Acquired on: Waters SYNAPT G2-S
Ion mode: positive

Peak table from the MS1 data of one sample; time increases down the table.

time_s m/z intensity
381 253.195 1.8e4
381 505.239 1.6e4
381 289.218 1.2e4
381 365.120 1.0e4
381 281.172 8.2e3
381 233.116 4.5e3
381 151.112 4.0e3
381 354.227 3.6e3
381 747.379 2.9e3
381 171.116 2.8e3
381 395.239 2.1e3
381 129.069 2.0e3
385 430.294 1.2e4
385 241.143 6.3e3
385 349.198 5.3e3
385 123.117 4.0e3
389 355.262 7.1e4
389 373.273 5.2e4
389 367.135 3.0e4
389 344.242 1.3e4
389 293.135 1.0e4
389 453.172 9.5e3
389 199.021 8.0e3
389 231.137 5.4e3
389 804.269 5.0e3
389 277.141 4.7e3
389 804.428 4.5e3
389 353.156 4.2e3
389 191.106 3.7e3
389 834.282 3.4e3
389 323.182 3.3e3
389 835.359 3.2e3
389 119.086 2.9e3
389 774.906 2.8e3
389 835.746 2.7e3
389 247.169 2.7e3
389 724.247 2.5e3
389 775.905 2.4e3
389 135.080 2.2e3
389 235.169 2.1e3
389 305.172 2.1e3
389 834.512 2.0e3
389 249.147 1.9e3
389 399.199 1.9e3
389 217.032 1.8e3
393 302.232 8.9e4
393 153.127 4.0e4
393 135.117 2.5e4
393 414.299 1.3e4
393 400.268 5.9e3
393 481.203 4.5e3
393 107.086 4.4e3
393 277.215 3.0e3
393 774.834 2.9e3
393 834.591 2.7e3
393 143.086 2.5e3
393 239.163 2.2e3
393 177.127 1.9e3
397 312.216 3.3e5
397 353.246 2.5e4
397 253.142 1.2e4
397 274.143 1.1e4
397 437.176 4.8e3
397 553.259 4.7e3
397 415.191 4.3e3
397 261.147 3.0e3
397 263.162 2.3e3
397 337.161 2.1e3
397 231.175 1.8e3
402 314.232 6.5e5
402 356.242 1.3e5
402 204.087 6.8e4
402 138.055 4.4e4
402 186.076 1.7e4
402 529.260 1.2e4
402 476.190 8.4e3
402 607.305 6.8e3
402 616.345 6.7e3
402 295.152 6.7e3
402 451.192 5.2e3
402 326.232 4.5e3
402 279.157 3.5e3
402 201.126 2.5e3
402 245.153 2.0e3
402 319.151 1.9e3
406 355.263 4.6e5
406 358.258 2.9e5
406 373.273 2.5e5
406 337.252 1.5e4
406 439.192 9.9e3
406 453.207 7.9e3
406 319.241 5.1e3
406 213.164 4.2e3
406 321.167 3.7e3
406 199.148 3.6e3
406 261.184 3.4e3
406 221.153 2.9e3
406 469.202 2.7e3
406 483.217 2.7e3
406 118.065 2.5e3
